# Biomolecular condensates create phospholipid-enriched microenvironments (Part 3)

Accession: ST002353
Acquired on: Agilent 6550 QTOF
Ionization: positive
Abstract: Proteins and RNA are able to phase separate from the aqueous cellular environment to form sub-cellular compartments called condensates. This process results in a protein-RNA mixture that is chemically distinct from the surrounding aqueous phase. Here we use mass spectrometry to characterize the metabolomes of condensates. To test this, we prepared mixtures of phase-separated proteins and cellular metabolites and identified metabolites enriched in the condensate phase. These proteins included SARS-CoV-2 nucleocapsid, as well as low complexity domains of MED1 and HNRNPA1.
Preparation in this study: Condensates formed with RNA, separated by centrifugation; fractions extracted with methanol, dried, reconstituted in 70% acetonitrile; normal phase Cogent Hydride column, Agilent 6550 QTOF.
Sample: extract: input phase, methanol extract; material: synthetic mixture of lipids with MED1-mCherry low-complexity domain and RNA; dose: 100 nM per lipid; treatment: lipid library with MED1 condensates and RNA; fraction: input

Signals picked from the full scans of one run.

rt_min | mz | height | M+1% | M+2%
25.53 | 716.492 | 3.0e3 | - | -
25.55 | 199.167 | 9.5e3 | - | -
25.55 | 167.069 | 4.1e3 | - | -
25.55 | 115.080 | 3.6e3 | - | -
25.56 | 337.236 | 1.4e4 | - | -
25.56 | 285.169 | 1.3e4 | - | -
25.56 | 191.104 | 1.0e4 | - | -
25.56 | 367.050 | 9.0e3 | - | -
25.56 | 215.162 | 5.2e3 | - | -
25.56 | 667.108 | 4.6e3 | - | -
25.56 | 385.131 | 4.6e3 | - | -
25.56 | 355.293 | 4.3e3 | - | -
25.56 | 747.479 | 4.0e3 | - | -
25.56 | 205.118 | 4.0e3 | - | -
25.56 | 271.224 | 3.8e3 | - | -
25.58 | 327.224 | 8.6e3 | - | -
25.58 | 109.100 | 7.8e3 | - | -
25.58 | 173.089 | 7.4e3 | - | -
25.58 | 350.164 | 3.5e3 | - | -
25.58 | 157.088 | 2.9e3 | - | -
25.58 | 673.156 | 2.9e3 | - | -
25.58 | 127.112 | 2.9e3 | - | -
25.58 | 231.098 | 2.6e3 | - | -
25.58 | 395.311 | 2.4e3 | - | -
25.60 | 379.181 | 3.6e4 | 20 | -
25.60 | 177.086 | 2.0e4 | - | -
25.60 | 187.071 | 1.4e4 | - | -
25.60 | 195.173 | 6.6e3 | - | -
25.60 | 397.268 | 5.1e3 | - | -
25.60 | 239.234 | 4.7e3 | - | -
25.60 | 697.098 | 4.4e3 | - | -
25.60 | 85.064 | 3.4e3 | - | -
25.60 | 319.164 | 3.1e3 | - | -
25.60 | 317.208 | 2.6e3 | - | -
25.61 | 381.238 | 2.0e4 | 25 | -
25.61 | 337.211 | 1.6e4 | - | -
25.61 | 367.255 | 1.5e4 | 29 | -
25.61 | 462.115 | 6.8e3 | - | -
25.61 | 363.320 | 5.5e3 | - | -
25.61 | 401.209 | 5.3e3 | - | -
